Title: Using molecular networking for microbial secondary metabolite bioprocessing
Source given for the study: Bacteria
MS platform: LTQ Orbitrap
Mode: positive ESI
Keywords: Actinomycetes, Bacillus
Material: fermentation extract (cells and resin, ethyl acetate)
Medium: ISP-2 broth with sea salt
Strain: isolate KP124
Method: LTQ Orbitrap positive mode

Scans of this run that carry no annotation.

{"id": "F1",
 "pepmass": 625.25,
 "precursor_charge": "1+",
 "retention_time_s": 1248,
 "mass_to_charge": [195.063, 204.073, 204.158, 272.290, 273.818, 281.100, 282.102, 284.078, 367.136, 368.140, 453.173, 454.176, 539.210, 540.213],
 "RelativeIntensity": [4, 3, 11, 3, 3, 33, 3, 3, 95, 12, 91, 16, 100, 21]}

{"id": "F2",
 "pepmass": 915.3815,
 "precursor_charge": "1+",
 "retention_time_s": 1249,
 "mass_to_charge": [453.173, 467.189, 539.209, 553.225, 557.220, 571.235, 639.262, 643.257, 657.272, 725.298, 743.308, 811.334, 812.338, 829.345],
 "RelativeIntensity": [30, 38, 32, 56, 27, 35, 71, 27, 45, 82, 49, 100, 32, 69]}

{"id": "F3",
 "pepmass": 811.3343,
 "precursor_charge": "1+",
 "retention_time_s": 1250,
 "mass_to_charge": [281.100, 367.137, 381.152, 453.173, 467.189, 539.210, 553.225, 554.230, 625.245, 639.262, 640.266, 711.282, 725.298, 726.299],
 "RelativeIntensity": [12, 22, 18, 34, 47, 31, 63, 11, 22, 73, 19, 18, 100, 22]}

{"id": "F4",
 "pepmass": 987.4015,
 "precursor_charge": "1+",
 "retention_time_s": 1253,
 "mass_to_charge": [367.136, 453.173, 539.209, 557.220, 625.247, 643.257, 711.282, 729.293, 797.319, 798.323, 815.330, 883.356, 884.360, 901.366],
 "RelativeIntensity": [42, 62, 87, 54, 100, 66, 97, 67, 96, 33, 64, 96, 36, 77]}

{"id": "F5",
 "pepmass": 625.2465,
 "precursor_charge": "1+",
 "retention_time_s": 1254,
 "mass_to_charge": [195.063, 204.157, 264.103, 273.819, 281.100, 282.103, 284.077, 367.136, 368.140, 447.750, 453.173, 454.177, 539.210, 540.214],
 "RelativeIntensity": [3, 11, 2, 15, 32, 3, 3, 89, 11, 2, 80, 14, 100, 19]}

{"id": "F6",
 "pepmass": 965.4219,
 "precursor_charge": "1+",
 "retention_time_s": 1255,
 "mass_to_charge": [345.155, 431.191, 449.202, 517.228, 535.239, 603.265, 621.275, 689.301, 707.311, 775.338, 793.348, 861.375, 879.385, 947.411],
 "RelativeIntensity": [36, 56, 28, 78, 35, 100, 34, 81, 17, 55, 21, 47, 94, 43]}

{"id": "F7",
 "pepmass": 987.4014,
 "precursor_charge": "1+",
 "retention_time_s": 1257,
 "mass_to_charge": [367.137, 453.173, 539.210, 557.220, 625.247, 643.257, 711.283, 729.293, 797.320, 798.323, 815.330, 883.356, 884.360, 901.366],
 "RelativeIntensity": [40, 58, 84, 52, 98, 67, 94, 68, 100, 31, 61, 95, 37, 74]}

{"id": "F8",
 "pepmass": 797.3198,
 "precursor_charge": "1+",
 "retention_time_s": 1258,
 "mass_to_charge": [273.819, 281.099, 284.079, 367.136, 368.140, 453.173, 454.176, 539.210, 540.214, 625.247, 626.250, 644.759, 711.282, 712.286],
 "RelativeIntensity": [19, 17, 4, 28, 5, 75, 9, 78, 15, 73, 18, 6, 100, 29]}

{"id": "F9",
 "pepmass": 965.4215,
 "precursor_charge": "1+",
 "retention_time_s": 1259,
 "mass_to_charge": [345.155, 431.191, 449.202, 517.228, 535.239, 603.265, 621.275, 689.301, 707.311, 775.337, 793.350, 861.374, 879.384, 947.410],
 "RelativeIntensity": [30, 49, 27, 75, 31, 100, 31, 79, 19, 53, 24, 46, 87, 36]}

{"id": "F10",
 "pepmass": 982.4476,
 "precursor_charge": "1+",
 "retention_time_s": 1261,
 "mass_to_charge": [345.154, 431.191, 449.202, 517.227, 535.238, 603.264, 621.274, 689.300, 775.337, 793.349, 861.374, 879.384, 947.409, 965.420],
 "RelativeIntensity": [39, 67, 34, 93, 41, 100, 35, 67, 46, 26, 34, 62, 34, 38]}

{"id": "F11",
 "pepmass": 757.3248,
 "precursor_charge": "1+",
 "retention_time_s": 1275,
 "mass_to_charge": [281.099, 309.131, 367.136, 385.147, 395.167, 471.184, 481.204, 482.207, 557.220, 567.241, 568.244, 643.257, 653.277, 654.281],
 "RelativeIntensity": [25, 20, 27, 34, 54, 72, 94, 17, 64, 92, 20, 41, 100, 28]}

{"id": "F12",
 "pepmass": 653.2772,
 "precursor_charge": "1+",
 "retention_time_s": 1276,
 "mass_to_charge": [204.159, 272.290, 273.819, 281.100, 309.130, 367.136, 395.168, 396.171, 453.173, 481.204, 482.207, 539.209, 567.241, 568.244],
 "RelativeIntensity": [34, 13, 12, 34, 22, 61, 61, 12, 55, 65, 12, 31, 100, 28]}
